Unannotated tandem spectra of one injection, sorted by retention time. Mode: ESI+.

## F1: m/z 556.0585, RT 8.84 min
```
80.061|6.4
87.045|13.7
121.068|4.3
123.106|5.7
124.086|3.7
157.110|6.8
163.152|4.3
175.138|10.7
200.899|5.4
207.131|4.5
215.145|8.8
228.208|4.3
261.177|5.9
280.265|7.3
295.694|4.5
300.210|3.7
331.732|4.1
339.280|5.3
340.290|4.5
372.249|4.5
388.123|3.7
443.442|4.5
530.843|4.0
553.340|5.7
553.410|100.0
553.851|4.9
554.413|36.2
554.494|5.9
```

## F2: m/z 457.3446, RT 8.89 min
```
109.099|9.1
137.008|15.8
171.017|10.1
261.135|8.8
289.150|8.1
392.774|7.7
413.251|6.7
439.311|9.1
453.721|8.1
455.334|21.2
457.345|100.0
```

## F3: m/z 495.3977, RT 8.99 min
```
85.102|7.5
98.885|6.9
98.985|100.0
116.847|4.6
117.094|8.1
149.131|5.2
163.153|5.8
267.175|10.4
268.183|9.5
283.262|7.5
307.260|7.5
319.143|6.9
349.321|6.1
422.438|4.9
433.329|6.3
435.361|5.2
436.363|24.2
436.409|4.9
437.363|4.6
453.330|5.8
454.334|9.8
457.312|8.6
477.863|8.4
481.415|5.2
493.240|7.2
493.530|5.5
495.403|4.9
```

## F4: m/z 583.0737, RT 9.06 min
```
81.033|13.8
107.073|10.0
115.078|12.5
117.092|18.6
149.134|13.1
186.122|14.3
212.915|10.4
243.946|11.1
247.248|19.0
265.253|48.1
266.253|20.9
273.185|11.6
282.278|15.0
283.263|100.0
284.275|13.4
296.260|9.3
324.292|9.3
455.990|13.6
529.496|16.8
530.497|12.7
558.017|34.7
566.527|30.6
579.410|9.8
580.405|12.9
580.554|10.0
580.719|9.1
580.895|24.7
581.390|13.4
```

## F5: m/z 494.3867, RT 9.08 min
```
98.984|100.0
116.990|4.4
125.135|4.8
150.142|6.1
154.121|5.6
156.138|8.2
157.114|6.1
167.071|6.5
169.090|5.6
188.034|5.8
255.232|6.8
267.175|17.9
283.179|8.2
283.271|5.1
284.269|5.8
380.319|4.1
391.197|6.1
393.356|3.9
435.374|16.9
457.346|7.5
474.361|9.2
482.365|7.5
```

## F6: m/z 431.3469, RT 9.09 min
```
83.085|3.2
89.062|4.3
98.961|4.3
98.984|100.0
116.994|6.6
121.100|4.3
125.133|3.5
136.087|4.2
157.102|4.4
165.092|18.3
167.071|17.3
177.085|3.0
180.116|3.3
191.115|4.4
193.086|3.2
194.066|2.6
207.099|3.5
235.131|3.0
248.151|2.8
267.153|5.8
273.154|3.3
306.208|3.7
339.278|2.9
414.308|15.6
415.283|2.8
429.282|17.7
429.373|17.6
429.420|3.2
```

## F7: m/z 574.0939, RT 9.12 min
```
81.032|18.5
107.085|7.9
117.091|100.0
118.091|9.9
157.103|10.2
170.115|8.9
175.136|58.1
190.038|8.3
204.157|11.6
206.142|9.6
213.114|9.6
215.144|12.2
221.164|16.2
228.214|12.9
233.172|27.1
244.162|9.9
252.979|11.9
255.236|13.2
286.125|9.6
291.219|15.5
311.302|11.6
349.244|17.8
357.779|8.3
482.352|9.9
541.500|8.3
571.504|8.6
572.037|11.6
572.424|8.6
```

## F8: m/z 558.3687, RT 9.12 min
```
87.006|47.1
87.045|50.0
95.089|28.4
124.085|100.0
160.110|31.4
165.089|29.4
175.138|36.3
179.035|42.2
189.134|23.5
227.205|81.4
229.099|27.4
233.151|20.6
280.308|34.3
283.259|37.3
312.284|25.5
384.335|24.5
391.204|35.3
391.219|44.1
393.360|23.5
511.347|24.5
511.382|25.5
537.124|22.5
539.279|32.3
555.429|25.5
556.129|29.4
556.255|20.6
556.415|31.4
558.372|33.3
```

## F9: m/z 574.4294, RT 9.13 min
```
81.032|48.9
87.042|9.8
99.046|8.6
108.087|18.0
117.093|100.0
135.092|8.6
173.095|9.2
173.120|15.9
175.133|54.2
186.124|36.1
195.121|9.2
204.153|24.8
215.145|25.1
233.177|57.5
234.184|10.7
240.830|10.7
245.939|9.5
255.137|10.4
259.847|11.9
311.291|9.2
320.254|13.8
371.252|11.0
372.228|8.6
403.358|9.8
407.296|11.0
571.465|16.2
572.040|31.8
572.416|10.1
```

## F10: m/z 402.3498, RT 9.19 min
```
121.068|6.1
123.119|5.2
125.055|6.6
136.055|21.0
137.061|17.7
143.077|5.8
151.072|8.6
163.081|11.9
177.091|28.4
205.123|7.2
205.204|6.9
275.196|5.5
291.295|6.9
300.936|5.0
343.315|4.4
400.216|4.7
400.281|14.9
400.306|21.5
400.387|4.7
402.351|100.0
```

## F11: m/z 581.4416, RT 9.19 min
```
87.043|5.1
117.093|4.8
135.115|6.4
175.135|5.7
181.166|4.0
208.921|3.7
213.117|3.6
255.164|4.1
263.243|3.9
265.254|35.5
281.297|3.7
283.266|20.7
284.266|4.7
284.884|5.1
309.279|4.0
311.287|4.6
438.290|3.8
475.992|4.5
494.310|4.1
547.512|4.7
548.498|7.2
558.029|4.1
566.527|4.9
578.410|3.9
578.507|3.7
579.240|4.4
579.393|4.3
581.442|100.0
```

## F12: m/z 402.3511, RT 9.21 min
```
111.046|6.0
121.065|4.9
123.037|7.7
124.048|7.9
135.083|4.7
135.102|6.3
137.057|23.0
177.094|14.0
239.086|7.9
284.817|6.8
400.270|7.7
400.314|13.7
402.349|100.0
```

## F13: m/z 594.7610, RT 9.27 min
```
81.033|15.5
87.045|13.2
99.082|8.1
111.025|8.3
117.091|100.0
118.099|16.6
144.097|7.4
146.116|15.5
175.134|67.2
176.139|13.9
176.912|9.2
186.126|8.5
189.076|9.0
215.140|17.1
233.173|41.3
244.168|14.6
247.258|8.1
273.191|11.8
291.211|9.9
310.313|25.9
311.300|23.3
327.337|8.1
329.126|8.3
331.247|9.5
369.364|9.2
545.363|10.4
577.582|12.0
592.335|8.1
```

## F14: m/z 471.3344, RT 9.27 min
```
133.101|7.4
145.045|10.3
176.079|4.8
177.166|9.0
205.080|5.3
283.202|5.3
289.175|4.8
306.283|11.7
343.113|4.8
386.801|8.2
387.913|4.8
407.287|4.8
411.398|5.6
412.312|4.8
469.324|4.5
469.432|5.8
471.330|100.0
```

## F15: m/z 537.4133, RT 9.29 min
```
87.038|6.1
135.116|6.7
175.132|5.9
198.912|18.2
225.028|6.5
250.260|4.7
254.291|9.8
256.237|5.5
256.268|5.1
257.249|6.1
280.258|4.9
281.294|9.0
282.240|4.9
282.280|86.3
283.285|33.7
296.310|7.3
299.065|5.3
299.309|27.5
315.302|8.4
363.176|6.3
364.154|4.7
365.163|7.6
428.392|4.9
477.231|6.1
517.465|8.0
518.504|7.3
535.337|7.3
537.416|100.0
```

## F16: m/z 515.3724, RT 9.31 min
```
86.097|26.9
98.985|30.8
134.089|23.1
168.178|17.3
190.899|15.4
206.110|23.1
227.199|51.9
256.263|25.0
273.214|50.0
283.263|15.4
291.218|19.2
293.044|26.0
327.170|27.9
327.198|22.1
355.151|22.1
468.784|23.1
479.336|21.2
490.146|35.6
498.274|29.8
512.238|17.3
512.496|100.0
513.361|34.6
513.513|36.5
```

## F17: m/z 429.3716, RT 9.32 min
```
85.095|7.2
89.062|9.9
98.984|8.2
111.119|7.9
121.104|7.2
135.077|8.2
153.163|10.3
163.109|13.4
165.093|74.0
167.073|17.5
174.133|7.5
175.074|22.6
177.089|7.5
179.103|8.2
187.114|18.8
201.128|8.9
202.081|9.2
205.106|7.5
206.128|10.3
221.195|7.5
231.133|9.6
239.121|10.6
241.140|9.2
277.176|10.3
290.229|11.0
318.245|13.4
411.349|10.3
427.304|100.0
```

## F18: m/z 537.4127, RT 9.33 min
```
87.042|15.9
91.054|10.7
100.075|10.4
101.070|9.1
117.095|26.5
167.130|10.4
200.913|8.4
223.063|10.7
250.973|7.1
252.277|12.6
254.253|7.8
255.242|7.8
264.265|7.8
282.280|94.2
283.279|10.0
284.288|9.7
299.308|22.7
311.299|8.1
319.157|12.3
365.170|10.0
373.094|7.4
417.225|10.0
481.268|8.7
499.239|8.7
535.274|16.8
535.408|11.0
535.880|8.4
537.417|100.0
```

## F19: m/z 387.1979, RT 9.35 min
```
95.086|4.8
177.062|5.1
277.300|8.2
283.269|11.2
304.310|5.1
339.342|6.1
339.361|6.4
341.195|15.7
342.197|4.3
343.201|5.1
382.867|4.3
385.214|5.1
385.252|9.0
385.299|14.9
387.200|100.0
```

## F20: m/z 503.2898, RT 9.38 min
```
104.034|4.2
125.130|7.5
189.113|4.2
245.064|6.8
334.981|7.9
399.237|10.5
400.248|4.0
406.379|4.9
409.104|4.4
421.830|3.7
424.140|4.4
455.263|5.6
457.286|13.3
458.276|5.8
482.791|4.7
501.231|8.6
501.335|12.9
501.380|4.7
503.283|100.0
```

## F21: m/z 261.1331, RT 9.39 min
```
206.120|7.7
229.138|7.7
243.027|8.6
261.131|100.0
```

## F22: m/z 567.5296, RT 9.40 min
```
83.085|4.9
95.085|4.1
121.102|5.2
127.147|3.6
135.116|9.4
163.149|4.5
164.155|3.8
167.144|7.0
171.140|4.1
177.164|6.7
195.178|3.6
199.170|4.4
247.241|19.1
265.253|100.0
266.255|12.7
282.280|32.2
283.263|74.2
284.265|14.3
299.307|7.4
309.327|4.6
310.313|37.0
311.303|11.4
327.339|7.9
529.500|11.3
530.506|3.7
547.508|8.9
548.515|3.4
565.569|29.9
```

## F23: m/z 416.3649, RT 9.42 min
```
80.946|8.6
115.080|7.3
123.081|6.7
125.134|16.2
146.110|6.7
151.075|91.4
152.078|10.5
152.109|6.7
161.134|10.5
165.095|12.7
177.050|10.8
191.109|15.9
192.118|7.3
202.132|5.7
206.125|7.0
223.894|9.5
230.925|8.9
295.099|7.9
311.183|6.0
339.287|7.9
341.170|7.0
355.333|5.4
416.363|100.0
```

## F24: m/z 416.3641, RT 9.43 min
```
119.087|3.7
135.082|4.6
149.060|3.0
151.075|48.4
152.082|10.1
153.082|2.2
158.071|2.5
159.118|2.5
162.067|2.6
164.082|2.1
165.086|2.3
177.091|10.9
183.137|2.1
191.108|10.6
197.134|2.5
202.113|3.4
205.121|8.1
208.904|2.5
275.202|2.9
372.972|2.3
377.108|2.3
396.361|2.1
400.357|2.8
414.245|5.2
414.286|2.6
414.430|2.0
414.675|2.8
416.368|100.0
```

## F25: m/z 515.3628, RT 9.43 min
```
85.100|44.2
89.060|51.2
139.111|65.1
233.150|44.2
251.103|76.8
255.238|58.1
257.255|41.9
274.277|48.9
275.118|44.2
311.118|46.5
386.773|65.1
408.025|53.5
429.228|55.8
429.456|48.9
441.816|100.0
464.774|95.3
469.309|48.9
495.480|41.9
496.427|53.5
497.413|41.9
512.346|51.2
512.520|39.5
512.830|51.2
513.312|37.2
513.371|88.4
```

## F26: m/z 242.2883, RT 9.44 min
```
85.103|10.0
242.285|100.0
```

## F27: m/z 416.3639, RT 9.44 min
```
80.947|4.6
81.066|4.9
108.051|3.9
119.087|11.5
123.084|4.8
133.065|3.1
137.062|3.5
149.088|5.4
150.068|9.9
151.075|51.6
164.086|4.1
173.088|3.2
177.093|9.6
187.068|3.2
191.109|14.1
194.191|3.8
205.121|9.9
262.188|5.4
303.139|3.1
305.223|4.9
307.077|3.7
338.178|3.9
352.160|3.9
357.281|3.5
374.305|3.4
414.315|4.1
414.366|4.1
416.367|100.0
```

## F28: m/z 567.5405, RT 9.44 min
```
97.066|4.2
121.103|11.2
125.094|5.1
137.132|5.4
139.115|4.3
141.163|5.0
149.135|10.4
153.130|6.5
157.129|4.0
167.146|5.2
181.158|4.3
185.153|4.3
247.242|24.8
265.253|100.0
266.256|15.3
281.293|5.5
282.282|31.5
283.264|66.4
284.266|12.9
299.305|6.6
309.326|10.1
310.310|32.7
311.299|18.0
529.495|10.5
547.508|15.7
548.517|5.4
564.531|6.0
565.569|27.3
```

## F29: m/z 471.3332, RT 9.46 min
```
126.058|4.8
211.147|3.6
285.174|4.2
289.198|5.4
393.355|4.4
427.365|3.1
429.069|4.8
441.205|4.4
443.339|3.1
469.322|9.0
469.457|6.3
471.330|100.0
```

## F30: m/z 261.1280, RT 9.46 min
```
162.103|5.8
261.132|100.0
```

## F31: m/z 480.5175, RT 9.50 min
```
87.044|10.6
88.051|5.2
98.984|14.8
127.147|6.8
161.065|5.9
187.146|6.6
198.182|5.2
220.103|7.3
227.200|4.2
256.263|6.1
267.170|6.8
282.276|4.0
284.298|5.9
309.328|4.9
311.134|10.8
315.056|7.5
326.344|10.1
359.169|6.4
381.343|6.8
393.215|5.6
477.782|7.1
478.448|4.2
480.513|100.0
```

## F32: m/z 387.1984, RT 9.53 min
```
97.103|6.1
111.118|5.9
205.164|5.1
265.180|7.7
273.144|5.3
283.148|14.9
338.345|5.9
339.341|6.1
341.187|12.3
351.278|5.3
385.195|6.4
385.258|36.5
385.296|12.0
387.201|100.0
```

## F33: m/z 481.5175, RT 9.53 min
```
87.045|14.7
98.984|12.2
115.075|17.8
116.995|13.7
124.936|26.4
132.104|15.2
159.121|12.2
223.056|13.7
227.203|11.7
256.260|25.4
258.191|15.7
267.164|11.7
283.181|15.2
310.096|10.7
311.118|11.2
380.384|12.7
421.357|9.1
439.066|9.6
440.975|21.8
441.184|16.8
447.408|13.7
461.366|10.2
475.165|10.2
478.453|11.7
479.244|9.1
479.317|36.0
479.798|10.2
481.520|100.0
```

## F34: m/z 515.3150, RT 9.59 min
```
101.069|80.9
145.104|97.6
171.118|78.5
244.071|42.8
249.248|52.4
256.233|57.1
256.265|100.0
267.171|52.4
273.266|59.5
337.798|54.8
428.281|47.6
466.164|97.6
472.143|83.3
501.811|61.9
512.315|66.6
512.484|45.2
512.525|57.1
513.351|97.6
513.519|78.5
```

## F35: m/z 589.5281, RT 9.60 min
```
87.046|15.7
117.088|14.1
175.145|11.2
239.238|12.9
241.219|8.8
251.175|10.0
283.266|12.0
285.951|11.7
287.957|8.0
292.307|10.0
309.279|10.8
310.312|16.5
311.298|14.9
333.276|28.1
334.277|14.1
419.210|8.0
429.984|10.8
435.374|9.6
494.011|14.1
516.022|10.4
531.429|6.8
558.024|17.3
559.515|16.1
581.733|8.8
586.048|28.1
587.409|30.9
587.508|100.0
587.914|26.5
```

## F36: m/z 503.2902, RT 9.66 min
```
87.049|59.5
90.974|29.7
147.003|28.4
217.133|31.1
307.178|28.4
323.282|31.1
353.224|21.6
399.236|23.0
457.279|27.0
482.484|32.4
486.311|25.7
500.369|77.1
501.341|100.0
501.421|25.7
```

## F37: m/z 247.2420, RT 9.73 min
```
83.083|4.7
96.090|3.4
98.100|4.3
122.104|4.3
124.087|100.0
125.093|6.3
136.115|4.7
148.084|11.9
165.113|5.1
179.181|5.1
189.110|3.3
206.138|7.4
247.238|37.9
```

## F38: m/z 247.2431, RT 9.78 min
```
79.053|4.3
81.072|3.4
83.065|5.7
93.066|4.1
95.051|8.5
95.086|8.4
107.087|4.1
121.107|8.7
124.087|100.0
125.088|3.6
130.091|4.4
135.122|3.7
149.136|7.5
165.115|5.0
177.164|5.0
189.114|6.0
247.242|30.6
```

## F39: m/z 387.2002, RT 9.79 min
```
88.051|8.4
133.088|7.5
341.190|21.0
342.202|8.9
371.180|5.0
371.217|6.2
385.217|4.1
385.256|48.9
387.200|100.0
```

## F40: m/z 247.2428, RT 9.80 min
```
95.094|5.1
102.088|3.7
121.088|3.7
124.087|100.0
125.092|13.1
135.117|6.4
137.133|4.0
148.094|2.8
149.092|3.8
149.136|9.8
163.148|3.1
189.113|4.0
206.147|5.3
230.145|3.1
231.143|3.8
247.243|15.7
```

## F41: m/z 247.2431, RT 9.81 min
```
81.069|3.2
93.072|2.7
95.087|7.6
107.084|6.4
109.102|3.3
121.101|2.5
122.062|2.5
124.044|4.7
124.087|100.0
125.090|13.5
132.057|1.7
135.114|9.7
148.087|5.8
150.134|2.7
151.145|3.3
165.110|3.6
165.167|3.3
178.164|1.9
191.185|2.9
205.199|1.9
247.242|48.4
```

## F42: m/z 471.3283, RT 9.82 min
```
80.974|5.7
122.098|9.2
125.095|6.7
221.136|6.5
233.223|5.7
405.193|6.7
452.423|6.5
455.329|4.9
468.262|5.7
468.470|8.9
469.335|7.6
469.385|10.0
471.329|100.0
```

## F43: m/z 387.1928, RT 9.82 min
```
114.113|5.7
196.180|6.2
267.124|4.7
283.141|7.1
283.259|4.4
339.352|4.4
340.388|6.7
341.192|4.4
385.251|24.9
385.390|4.2
387.198|100.0
```

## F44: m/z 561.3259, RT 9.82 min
```
99.081|4.8
124.088|12.6
130.159|4.2
149.098|3.8
177.155|3.6
195.135|3.8
247.242|7.2
265.261|5.7
282.277|14.8
287.157|4.6
296.702|6.5
299.298|4.3
309.333|5.7
310.309|7.7
322.248|3.6
327.342|4.7
380.258|3.6
457.268|3.8
461.236|5.1
515.321|7.0
516.321|4.4
518.417|4.3
543.039|3.8
558.464|4.0
559.312|4.4
559.383|90.8
559.526|12.9
561.324|100.0
```

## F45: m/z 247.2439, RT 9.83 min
```
80.054|2.7
95.087|4.2
111.119|1.8
121.104|2.6
124.087|100.0
125.094|8.0
133.095|2.7
135.120|2.7
137.137|3.4
148.087|11.2
149.129|2.5
151.144|1.8
247.243|28.1
```

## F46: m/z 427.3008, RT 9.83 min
```
117.089|3.9
120.079|4.1
138.113|5.2
139.073|6.5
163.147|4.3
165.094|5.4
173.095|6.5
187.112|4.6
253.214|6.5
386.387|6.1
425.220|4.6
425.277|5.2
425.318|5.2
425.392|4.8
425.520|7.6
427.301|100.0
```

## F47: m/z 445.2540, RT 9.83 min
```
193.107|16.0
202.094|14.0
231.176|18.7
276.261|15.3
360.351|12.0
399.241|34.0
442.380|12.0
443.231|11.3
443.298|98.0
443.333|100.0
443.440|16.0
```

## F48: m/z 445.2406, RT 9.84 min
```
118.088|13.3
139.072|9.5
283.150|5.7
334.317|5.5
353.234|5.5
370.185|4.5
370.236|6.9
399.241|13.1
400.239|7.6
442.363|5.9
443.337|18.8
445.242|100.0
```

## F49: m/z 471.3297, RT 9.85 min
```
87.042|5.4
89.061|5.4
98.987|12.8
219.048|6.1
250.186|5.4
271.167|6.4
421.352|7.4
427.262|4.2
468.343|9.3
469.241|5.2
469.307|5.7
469.346|5.7
471.331|100.0
```

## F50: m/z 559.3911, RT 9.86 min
```
76.933|52.2
88.049|38.8
124.088|100.0
127.068|31.3
133.085|40.3
155.102|35.8
181.169|53.7
185.132|28.3
278.080|32.8
306.252|29.8
311.289|47.7
357.187|31.3
412.275|28.3
421.319|34.3
422.411|52.2
457.279|29.8
458.276|41.8
495.337|59.7
503.060|28.3
515.316|55.2
516.318|56.7
542.540|23.9
556.352|58.2
556.402|59.7
556.507|47.7
557.363|49.2
557.403|70.1
557.506|35.8
```

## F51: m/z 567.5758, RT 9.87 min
```
81.070|2.4
83.086|3.4
95.086|1.9
97.066|2.0
97.102|4.3
109.101|2.6
111.081|1.4
111.117|2.6
121.102|4.4
123.117|2.4
125.134|1.5
135.117|6.4
139.113|1.8
149.134|4.5
151.148|1.6
163.149|3.6
165.166|1.7
177.165|2.5
191.180|1.4
247.243|18.9
248.247|4.4
257.247|5.4
265.253|24.8
266.257|3.9
283.260|1.3
311.295|100.0
312.298|21.3
313.300|1.8
```

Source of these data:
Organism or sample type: Homo sapiens
MS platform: maXis impact HD
Study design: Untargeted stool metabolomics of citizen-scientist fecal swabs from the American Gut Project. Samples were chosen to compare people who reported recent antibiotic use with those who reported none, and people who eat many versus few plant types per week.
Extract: 90% ethanol-water
Method: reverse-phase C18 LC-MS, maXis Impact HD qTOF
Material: stool (fecal swab)
Data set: American Gut Phase 1 - Metabolomics
Repository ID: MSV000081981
